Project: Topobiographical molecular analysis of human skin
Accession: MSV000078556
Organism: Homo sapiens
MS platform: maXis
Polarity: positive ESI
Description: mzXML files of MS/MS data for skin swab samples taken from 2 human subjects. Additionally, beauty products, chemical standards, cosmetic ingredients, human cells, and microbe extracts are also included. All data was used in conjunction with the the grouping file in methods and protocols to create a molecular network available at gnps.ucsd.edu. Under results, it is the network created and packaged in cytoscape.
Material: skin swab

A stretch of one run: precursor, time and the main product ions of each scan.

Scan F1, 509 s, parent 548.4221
|| MZ || Int. ||
|| 117.090 || 10 ||
|| 173.153 || 21 ||
|| 174.158 || 13 ||
|| 214.156 || 8 ||
|| 231.202 || 11 ||
|| 269.720 || 18 ||
|| 277.218 || 15 ||
|| 289.235 || 10 ||
|| 295.227 || 11 ||
|| 298.740 || 11 ||
|| 327.757 || 9 ||
|| 533.373 || 10 ||
|| 539.908 || 48 ||
|| 540.413 || 49 ||
|| 540.917 || 26 ||
|| 542.388 || 28 ||
|| 542.890 || 15 ||
|| 548.428 || 100 ||

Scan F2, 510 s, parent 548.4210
|| MZ || Int. ||
|| 115.112 || 14 ||
|| 117.090 || 8 ||
|| 173.152 || 29 ||
|| 214.152 || 9 ||
|| 231.196 || 14 ||
|| 233.169 || 8 ||
|| 269.719 || 12 ||
|| 277.217 || 8 ||
|| 295.225 || 13 ||
|| 301.216 || 8 ||
|| 347.278 || 12 ||
|| 533.457 || 9 ||
|| 539.910 || 84 ||
|| 540.416 || 43 ||
|| 540.917 || 17 ||
|| 542.389 || 24 ||
|| 542.895 || 13 ||
|| 548.427 || 100 ||

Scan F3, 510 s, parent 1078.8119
|| MZ || Int. ||
|| 111.120 || 2 ||
|| 115.112 || 6 ||
|| 123.073 || 3 ||
|| 173.153 || 5 ||
|| 176.104 || 2 ||
|| 231.194 || 4 ||
|| 232.199 || 4 ||
|| 234.169 || 2 ||
|| 312.073 || 2 ||
|| 352.219 || 4 ||
|| 353.167 || 2 ||
|| 619.490 || 2 ||
|| 749.485 || 2 ||
|| 960.717 || 2 ||
|| 1018.297 || 2 ||
|| 1062.854 || 2 ||
|| 1076.679 || 2 ||
|| 1078.819 || 100 ||

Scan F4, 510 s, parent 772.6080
|| MZ || Int. ||
|| 150.978 || 6 ||
|| 171.138 || 5 ||
|| 179.109 || 6 ||
|| 254.197 || 6 ||
|| 283.155 || 6 ||
|| 309.205 || 6 ||
|| 347.246 || 7 ||
|| 365.134 || 8 ||
|| 383.250 || 5 ||
|| 398.969 || 7 ||
|| 417.770 || 6 ||
|| 633.138 || 7 ||
|| 755.522 || 6 ||
|| 755.587 || 18 ||
|| 756.578 || 7 ||
|| 770.459 || 6 ||
|| 770.605 || 8 ||
|| 772.612 || 100 ||

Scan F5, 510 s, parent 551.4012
|| MZ || Int. ||
|| 115.113 || 30 ||
|| 173.154 || 30 ||
|| 174.156 || 17 ||
|| 243.176 || 24 ||
|| 269.722 || 16 ||
|| 277.214 || 26 ||
|| 295.225 || 51 ||
|| 533.457 || 23 ||
|| 539.912 || 79 ||
|| 540.415 || 68 ||
|| 540.917 || 37 ||
|| 542.387 || 48 ||
|| 542.893 || 55 ||
|| 543.398 || 21 ||
|| 548.424 || 63 ||
|| 548.927 || 85 ||
|| 549.431 || 46 ||
|| 551.405 || 100 ||

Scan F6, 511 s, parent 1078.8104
|| MZ || Int. ||
|| 115.111 || 3 ||
|| 173.155 || 5 ||
|| 203.178 || 2 ||
|| 211.139 || 3 ||
|| 227.126 || 2 ||
|| 231.196 || 5 ||
|| 281.138 || 2 ||
|| 286.934 || 2 ||
|| 289.230 || 3 ||
|| 405.315 || 2 ||
|| 463.366 || 2 ||
|| 471.285 || 2 ||
|| 521.389 || 2 ||
|| 661.473 || 2 ||
|| 674.427 || 2 ||
|| 1061.782 || 4 ||
|| 1062.805 || 2 ||
|| 1078.820 || 100 ||

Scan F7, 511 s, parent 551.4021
|| MZ || Int. ||
|| 115.112 || 21 ||
|| 117.090 || 12 ||
|| 173.152 || 33 ||
|| 214.160 || 20 ||
|| 233.172 || 22 ||
|| 269.720 || 17 ||
|| 272.197 || 14 ||
|| 295.226 || 16 ||
|| 539.913 || 44 ||
|| 540.413 || 92 ||
|| 540.914 || 29 ||
|| 542.392 || 45 ||
|| 542.890 || 46 ||
|| 543.393 || 15 ||
|| 548.426 || 54 ||
|| 548.927 || 69 ||
|| 549.425 || 29 ||
|| 551.407 || 100 ||

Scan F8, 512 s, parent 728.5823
|| MZ || Int. ||
|| 133.082 || 11 ||
|| 209.116 || 12 ||
|| 227.128 || 31 ||
|| 249.109 || 10 ||
|| 338.109 || 11 ||
|| 385.367 || 11 ||
|| 453.246 || 26 ||
|| 454.247 || 18 ||
|| 483.372 || 11 ||
|| 691.482 || 12 ||
|| 709.486 || 9 ||
|| 710.486 || 9 ||
|| 711.565 || 27 ||
|| 712.567 || 12 ||
|| 725.540 || 10 ||
|| 725.599 || 9 ||
|| 726.520 || 14 ||
|| 728.588 || 100 ||

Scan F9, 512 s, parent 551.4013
|| MZ || Int. ||
|| 117.089 || 20 ||
|| 173.151 || 46 ||
|| 214.153 || 16 ||
|| 231.193 || 17 ||
|| 272.194 || 12 ||
|| 289.237 || 11 ||
|| 293.173 || 9 ||
|| 295.222 || 17 ||
|| 539.916 || 42 ||
|| 540.414 || 25 ||
|| 540.918 || 19 ||
|| 542.394 || 25 ||
|| 542.895 || 33 ||
|| 543.397 || 17 ||
|| 548.425 || 52 ||
|| 548.929 || 58 ||
|| 549.431 || 43 ||
|| 551.406 || 100 ||

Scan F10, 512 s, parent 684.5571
|| MZ || Int. ||
|| 97.101 || 6 ||
|| 117.091 || 6 ||
|| 133.087 || 9 ||
|| 221.132 || 8 ||
|| 227.125 || 6 ||
|| 253.146 || 7 ||
|| 265.165 || 7 ||
|| 309.184 || 7 ||
|| 367.144 || 5 ||
|| 385.368 || 9 ||
|| 411.364 || 6 ||
|| 415.268 || 13 ||
|| 547.893 || 6 ||
|| 650.462 || 6 ||
|| 651.486 || 7 ||
|| 667.532 || 29 ||
|| 668.536 || 9 ||
|| 684.560 || 100 ||

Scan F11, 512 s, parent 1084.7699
|| MZ || Int. ||
|| 131.089 || 4 ||
|| 173.149 || 7 ||
|| 261.148 || 4 ||
|| 335.178 || 4 ||
|| 341.199 || 3 ||
|| 348.264 || 4 ||
|| 553.361 || 3 ||
|| 574.802 || 4 ||
|| 590.409 || 5 ||
|| 685.406 || 3 ||
|| 853.551 || 3 ||
|| 1079.815 || 5 ||
|| 1080.823 || 15 ||
|| 1081.748 || 4 ||
|| 1081.829 || 14 ||
|| 1082.776 || 5 ||
|| 1082.831 || 5 ||
|| 1084.780 || 100 ||

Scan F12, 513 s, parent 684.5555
|| MZ || Int. ||
|| 133.084 || 6 ||
|| 161.128 || 4 ||
|| 163.076 || 6 ||
|| 337.112 || 5 ||
|| 338.105 || 5 ||
|| 366.131 || 7 ||
|| 385.374 || 9 ||
|| 395.240 || 4 ||
|| 396.237 || 6 ||
|| 407.369 || 5 ||
|| 415.254 || 6 ||
|| 649.488 || 5 ||
|| 667.534 || 27 ||
|| 668.528 || 10 ||
|| 669.563 || 6 ||
|| 681.490 || 4 ||
|| 681.526 || 5 ||
|| 684.562 || 100 ||

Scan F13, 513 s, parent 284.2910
|| MZ || Int. ||
|| 99.045 || 6 ||
|| 133.086 || 7 ||
|| 135.042 || 7 ||
|| 135.079 || 8 ||
|| 228.160 || 7 ||
|| 230.116 || 6 ||
|| 247.246 || 8 ||
|| 268.176 || 6 ||
|| 282.135 || 6 ||
|| 284.294 || 100 ||

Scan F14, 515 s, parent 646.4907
|| MZ || Int. ||
|| 117.084 || 18 ||
|| 141.114 || 15 ||
|| 162.987 || 16 ||
|| 210.117 || 16 ||
|| 215.144 || 17 ||
|| 227.123 || 20 ||
|| 307.144 || 15 ||
|| 309.273 || 24 ||
|| 337.102 || 34 ||
|| 377.341 || 17 ||
|| 414.829 || 20 ||
|| 441.370 || 24 ||
|| 484.381 || 16 ||
|| 619.450 || 15 ||
|| 625.462 || 27 ||
|| 643.444 || 19 ||
|| 644.469 || 24 ||
|| 646.487 || 100 ||

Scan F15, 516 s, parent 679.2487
|| MZ || Int. ||
|| 105.033 || 6 ||
|| 156.057 || 4 ||
|| 280.194 || 4 ||
|| 283.263 || 5 ||
|| 337.103 || 58 ||
|| 338.108 || 12 ||
|| 365.136 || 100 ||
|| 366.139 || 25 ||
|| 367.141 || 7 ||
|| 675.461 || 5 ||
|| 676.624 || 5 ||
|| 677.442 || 7 ||
|| 677.486 || 9 ||

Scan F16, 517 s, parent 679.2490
|| MZ || Int. ||
|| 141.090 || 4 ||
|| 145.101 || 5 ||
|| 161.099 || 5 ||
|| 223.092 || 4 ||
|| 236.239 || 4 ||
|| 266.258 || 4 ||
|| 267.152 || 4 ||
|| 283.146 || 5 ||
|| 283.262 || 6 ||
|| 337.101 || 58 ||
|| 338.106 || 10 ||
|| 339.108 || 9 ||
|| 365.135 || 100 ||
|| 366.136 || 25 ||
|| 367.139 || 9 ||
|| 676.603 || 5 ||
|| 677.454 || 15 ||
|| 677.616 || 5 ||

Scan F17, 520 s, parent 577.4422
|| MZ || Int. ||
|| 117.088 || 9 ||
|| 159.117 || 7 ||
|| 173.153 || 19 ||
|| 189.165 || 6 ||
|| 231.194 || 11 ||
|| 232.198 || 7 ||
|| 269.723 || 10 ||
|| 337.104 || 13 ||
|| 338.107 || 8 ||
|| 365.132 || 12 ||
|| 568.936 || 45 ||
|| 569.434 || 27 ||
|| 569.938 || 13 ||
|| 570.455 || 7 ||
|| 571.417 || 20 ||
|| 571.917 || 9 ||
|| 575.427 || 7 ||
|| 577.450 || 100 ||

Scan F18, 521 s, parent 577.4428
|| MZ || Int. ||
|| 115.110 || 10 ||
|| 117.091 || 6 ||
|| 173.154 || 28 ||
|| 231.197 || 6 ||
|| 233.178 || 6 ||
|| 269.717 || 8 ||
|| 272.200 || 5 ||
|| 337.104 || 11 ||
|| 365.134 || 6 ||
|| 568.933 || 46 ||
|| 569.436 || 28 ||
|| 569.936 || 13 ||
|| 570.438 || 8 ||
|| 571.408 || 18 ||
|| 571.918 || 8 ||
|| 572.409 || 6 ||
|| 575.429 || 6 ||
|| 577.447 || 100 ||

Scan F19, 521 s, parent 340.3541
|| MZ || Int. ||
|| 105.034 || 4 ||
|| 141.123 || 1 ||
|| 163.074 || 12 ||
|| 187.106 || 1 ||
|| 194.998 || 1 ||
|| 219.116 || 1 ||
|| 338.105 || 13 ||
|| 340.357 || 100 ||

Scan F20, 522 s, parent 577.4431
|| MZ || Int. ||
|| 115.110 || 12 ||
|| 117.091 || 5 ||
|| 173.153 || 21 ||
|| 231.198 || 9 ||
|| 251.186 || 5 ||
|| 269.719 || 8 ||
|| 289.236 || 4 ||
|| 298.742 || 9 ||
|| 301.218 || 6 ||
|| 337.103 || 6 ||
|| 568.933 || 48 ||
|| 569.435 || 45 ||
|| 569.940 || 15 ||
|| 570.444 || 9 ||
|| 571.414 || 17 ||
|| 571.910 || 7 ||
|| 572.409 || 4 ||
|| 577.448 || 100 ||

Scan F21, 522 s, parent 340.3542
|| MZ || Int. ||
|| 105.034 || 10 ||
|| 121.103 || 2 ||
|| 135.001 || 3 ||
|| 163.075 || 24 ||
|| 184.962 || 2 ||
|| 256.991 || 3 ||
|| 281.991 || 2 ||
|| 338.106 || 16 ||
|| 340.356 || 100 ||

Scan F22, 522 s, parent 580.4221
|| MZ || Int. ||
|| 115.112 || 8 ||
|| 117.090 || 9 ||
|| 173.153 || 23 ||
|| 214.156 || 8 ||
|| 231.198 || 10 ||
|| 233.176 || 8 ||
|| 269.722 || 9 ||
|| 298.737 || 12 ||
|| 327.762 || 8 ||
|| 568.935 || 31 ||
|| 569.436 || 40 ||
|| 569.938 || 20 ||
|| 571.411 || 19 ||
|| 571.913 || 21 ||
|| 577.449 || 68 ||
|| 577.948 || 90 ||
|| 578.453 || 48 ||
|| 580.427 || 100 ||

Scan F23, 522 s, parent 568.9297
|| MZ || Int. ||
|| 115.112 || 30 ||
|| 117.090 || 19 ||
|| 173.153 || 63 ||
|| 174.156 || 20 ||
|| 175.130 || 16 ||
|| 214.154 || 16 ||
|| 231.198 || 19 ||
|| 233.174 || 23 ||
|| 269.718 || 28 ||
|| 270.217 || 17 ||
|| 270.722 || 14 ||
|| 272.202 || 18 ||
|| 289.235 || 16 ||
|| 298.740 || 31 ||
|| 327.766 || 20 ||
|| 359.266 || 25 ||
|| 405.314 || 22 ||
|| 568.936 || 100 ||

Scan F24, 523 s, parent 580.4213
|| MZ || Int. ||
|| 115.111 || 9 ||
|| 117.091 || 12 ||
|| 173.152 || 20 ||
|| 174.159 || 7 ||
|| 231.193 || 7 ||
|| 269.720 || 7 ||
|| 272.195 || 8 ||
|| 298.738 || 10 ||
|| 568.931 || 26 ||
|| 569.432 || 41 ||
|| 569.935 || 11 ||
|| 571.411 || 27 ||
|| 571.913 || 12 ||
|| 572.409 || 7 ||
|| 577.447 || 73 ||
|| 577.947 || 65 ||
|| 578.449 || 43 ||
|| 580.426 || 100 ||

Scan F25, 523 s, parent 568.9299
|| MZ || Int. ||
|| 115.111 || 30 ||
|| 117.090 || 25 ||
|| 173.153 || 44 ||
|| 174.157 || 19 ||
|| 214.149 || 18 ||
|| 231.198 || 27 ||
|| 241.198 || 23 ||
|| 243.172 || 25 ||
|| 277.183 || 16 ||
|| 298.742 || 18 ||
|| 299.241 || 26 ||
|| 307.739 || 18 ||
|| 327.768 || 16 ||
|| 463.362 || 15 ||
|| 552.495 || 58 ||
|| 553.496 || 17 ||
|| 560.925 || 17 ||
|| 568.932 || 100 ||

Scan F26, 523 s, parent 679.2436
|| MZ || Int. ||
|| 283.258 || 6 ||
|| 337.104 || 57 ||
|| 338.108 || 9 ||
|| 365.136 || 100 ||
|| 366.139 || 24 ||
|| 367.141 || 6 ||
|| 675.476 || 5 ||
|| 676.606 || 6 ||

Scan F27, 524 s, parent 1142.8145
|| MZ || Int. ||
|| 162.105 || 4 ||
|| 171.098 || 4 ||
|| 173.149 || 4 ||
|| 232.196 || 4 ||
|| 289.249 || 4 ||
|| 317.161 || 4 ||
|| 383.281 || 4 ||
|| 388.698 || 5 ||
|| 500.167 || 5 ||
|| 592.519 || 4 ||
|| 675.438 || 4 ||
|| 1137.859 || 11 ||
|| 1138.856 || 20 ||
|| 1139.719 || 6 ||
|| 1139.866 || 9 ||
|| 1140.779 || 7 ||
|| 1140.852 || 10 ||
|| 1142.817 || 100 ||

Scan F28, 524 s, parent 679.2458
|| MZ || Int. ||
|| 337.103 || 50 ||
|| 338.105 || 8 ||
|| 365.135 || 100 ||
|| 366.139 || 22 ||
|| 367.135 || 4 ||

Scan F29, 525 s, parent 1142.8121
|| MZ || Int. ||
|| 119.100 || 4 ||
|| 182.128 || 4 ||
|| 197.125 || 5 ||
|| 253.161 || 4 ||
|| 309.284 || 4 ||
|| 310.280 || 6 ||
|| 333.163 || 4 ||
|| 397.092 || 4 ||
|| 541.312 || 5 ||
|| 592.509 || 4 ||
|| 1130.132 || 4 ||
|| 1137.870 || 4 ||
|| 1138.873 || 10 ||
|| 1139.780 || 6 ||
|| 1139.870 || 25 ||
|| 1140.797 || 7 ||
|| 1140.857 || 9 ||
|| 1142.816 || 100 ||

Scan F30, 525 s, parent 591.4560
|| MZ || Int. ||
|| 167.068 || 8 ||
|| 171.137 || 9 ||
|| 227.202 || 13 ||
|| 233.113 || 9 ||
|| 251.129 || 9 ||
|| 316.181 || 8 ||
|| 321.185 || 10 ||
|| 335.219 || 11 ||
|| 342.271 || 8 ||
|| 365.134 || 9 ||
|| 465.220 || 10 ||
|| 481.378 || 10 ||
|| 569.418 || 10 ||
|| 587.922 || 9 ||
|| 588.512 || 11 ||
|| 589.424 || 23 ||
|| 589.734 || 10 ||
|| 591.458 || 100 ||
